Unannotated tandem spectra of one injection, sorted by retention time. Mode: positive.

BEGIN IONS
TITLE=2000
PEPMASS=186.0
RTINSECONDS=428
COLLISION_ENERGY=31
77.1 6
95.0 8
104.1 9
110.1 33
120.0 11
123.1 20
139.1 11
140.2 6
142.9 17
149.1 5
151.1 10
157.1 13
167.1 59
168.3 34
169.0 72
170.0 100
END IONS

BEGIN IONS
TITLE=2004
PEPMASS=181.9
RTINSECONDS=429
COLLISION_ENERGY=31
133.2 48
134.1 100
135.1 40
136.1 6
154.1 7
163.2 17
164.0 46
END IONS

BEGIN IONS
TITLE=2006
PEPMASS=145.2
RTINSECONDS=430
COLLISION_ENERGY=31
85.1 18
98.3 4
99.1 27
102.0 11
127.0 100
END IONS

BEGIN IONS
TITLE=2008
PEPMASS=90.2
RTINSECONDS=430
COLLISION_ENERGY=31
61.5 23
62.2 44
72.1 100
73.1 7
END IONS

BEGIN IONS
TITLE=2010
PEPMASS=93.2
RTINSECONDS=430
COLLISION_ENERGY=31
57.2 11
75.1 100
END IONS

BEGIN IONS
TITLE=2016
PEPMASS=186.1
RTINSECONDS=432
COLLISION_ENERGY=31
77.1 7
95.0 10
104.1 10
110.2 27
111.1 5
120.0 13
123.1 23
139.1 13
140.1 5
142.9 20
149.1 6
151.0 15
157.2 12
158.2 5
167.1 63
168.2 34
169.1 100
170.0 95
END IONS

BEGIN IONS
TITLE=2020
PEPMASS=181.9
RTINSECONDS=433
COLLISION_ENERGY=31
133.2 55
134.2 100
135.1 45
136.1 6
154.2 9
163.3 18
164.0 47
END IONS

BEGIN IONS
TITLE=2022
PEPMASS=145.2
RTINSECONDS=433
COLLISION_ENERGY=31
85.1 19
98.3 4
99.1 26
102.0 9
127.0 100
END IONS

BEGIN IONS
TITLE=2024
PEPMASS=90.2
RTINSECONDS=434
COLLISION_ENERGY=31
62.0 69
72.2 100
73.2 6
END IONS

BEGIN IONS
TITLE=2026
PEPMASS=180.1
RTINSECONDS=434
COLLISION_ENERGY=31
105.0 5
123.2 5
132.4 11
133.1 63
134.1 50
135.1 14
137.1 5
145.1 4
147.0 4
150.9 52
152.2 39
161.0 23
162.0 67
163.1 100
END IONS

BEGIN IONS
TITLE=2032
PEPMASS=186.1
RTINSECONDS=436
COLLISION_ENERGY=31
77.1 8
95.1 9
104.1 11
110.0 30
111.2 5
120.1 12
123.1 19
139.2 12
140.1 7
142.9 18
149.1 6
151.2 12
153.0 4
157.1 15
158.2 6
167.1 62
168.3 30
169.1 94
170.0 100
END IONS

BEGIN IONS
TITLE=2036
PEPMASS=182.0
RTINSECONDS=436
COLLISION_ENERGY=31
133.1 47
134.1 100
135.1 44
136.2 7
154.1 8
163.3 19
164.0 53
END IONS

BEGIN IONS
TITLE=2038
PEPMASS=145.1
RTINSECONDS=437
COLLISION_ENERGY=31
85.1 22
98.1 5
99.1 26
102.0 9
127.0 100
END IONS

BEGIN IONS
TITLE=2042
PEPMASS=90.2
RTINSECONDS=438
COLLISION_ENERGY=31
61.5 19
62.2 40
72.2 100
END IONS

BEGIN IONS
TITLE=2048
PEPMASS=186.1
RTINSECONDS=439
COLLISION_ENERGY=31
77.2 6
95.1 10
104.1 10
110.1 37
111.2 4
120.1 14
123.2 23
126.2 4
138.1 5
139.2 13
140.1 7
143.1 17
149.2 5
151.2 13
157.2 12
158.2 6
167.1 66
168.3 42
169.1 100
170.0 97
END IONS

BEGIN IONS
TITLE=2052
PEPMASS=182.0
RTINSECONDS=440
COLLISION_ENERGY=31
133.1 41
134.1 100
135.1 41
136.1 6
154.2 8
163.2 16
164.0 39
END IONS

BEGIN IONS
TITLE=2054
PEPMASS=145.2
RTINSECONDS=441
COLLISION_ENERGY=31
85.2 21
98.2 5
99.1 27
102.0 8
126.1 5
127.0 100
END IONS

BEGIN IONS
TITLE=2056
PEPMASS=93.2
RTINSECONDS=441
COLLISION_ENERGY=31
57.1 11
75.1 100
END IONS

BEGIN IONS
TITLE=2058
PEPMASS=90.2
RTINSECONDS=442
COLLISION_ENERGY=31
60.9 9
62.0 47
72.2 100
73.2 4
END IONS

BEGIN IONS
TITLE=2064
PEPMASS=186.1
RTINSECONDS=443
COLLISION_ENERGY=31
77.1 7
95.1 7
104.1 10
110.1 32
111.2 6
120.0 11
123.2 22
138.1 4
139.1 12
140.1 7
143.1 15
149.1 6
151.2 14
153.1 4
157.2 13
158.2 6
167.1 63
168.3 41
169.1 100
170.0 92
END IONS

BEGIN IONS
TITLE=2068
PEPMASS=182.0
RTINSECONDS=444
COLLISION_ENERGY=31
133.2 47
134.2 100
135.1 43
136.1 5
154.1 7
162.0 4
163.1 10
164.0 31
END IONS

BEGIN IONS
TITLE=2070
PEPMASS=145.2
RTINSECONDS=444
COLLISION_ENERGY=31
85.1 28
99.1 26
102.0 6
127.0 100
END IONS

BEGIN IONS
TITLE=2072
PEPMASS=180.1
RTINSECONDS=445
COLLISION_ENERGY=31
123.1 4
132.3 9
133.1 80
134.1 99
135.1 24
137.1 6
138.1 5
147.0 7
148.0 5
151.0 30
152.1 34
153.1 5
161.0 16
162.0 54
163.1 100
END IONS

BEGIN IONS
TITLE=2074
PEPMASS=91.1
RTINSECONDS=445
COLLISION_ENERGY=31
72.3 22
73.2 100
END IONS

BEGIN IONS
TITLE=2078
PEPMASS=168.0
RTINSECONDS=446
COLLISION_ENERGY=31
97.2 5
105.2 5
107.2 11
109.1 7
111.1 6
121.1 33
122.2 14
123.2 10
125.2 11
126.1 5
136.1 4
139.1 24
140.2 22
149.0 44
150.0 100
151.1 24
END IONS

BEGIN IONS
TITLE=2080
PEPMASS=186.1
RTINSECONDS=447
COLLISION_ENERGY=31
77.1 7
95.1 8
104.1 10
110.2 30
111.2 4
120.0 12
123.2 23
139.1 11
140.1 7
142.9 19
149.2 6
151.0 19
157.1 14
158.2 5
167.0 66
168.3 40
169.1 100
170.0 95
END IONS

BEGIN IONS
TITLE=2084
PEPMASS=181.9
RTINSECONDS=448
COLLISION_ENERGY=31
133.1 48
134.2 100
135.1 42
136.1 6
149.0 5
154.1 8
162.2 4
163.2 13
164.0 20
END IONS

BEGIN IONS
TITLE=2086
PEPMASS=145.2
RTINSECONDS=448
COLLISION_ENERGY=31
85.1 31
99.1 27
102.0 6
127.0 100
END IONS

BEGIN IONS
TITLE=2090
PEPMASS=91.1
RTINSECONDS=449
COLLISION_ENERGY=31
72.5 9
73.2 100
END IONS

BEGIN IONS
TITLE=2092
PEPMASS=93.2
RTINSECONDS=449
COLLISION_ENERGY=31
57.2 11
75.1 100
END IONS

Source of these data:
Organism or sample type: Rattus norvegicus
Instrument: Thermo Q Exactive Orbitrap
Method: positive mode, reversed phase C18-PFP
Material: brain tissue
Sample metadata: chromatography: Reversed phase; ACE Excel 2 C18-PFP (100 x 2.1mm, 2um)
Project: Cocaine administration and withdrawal
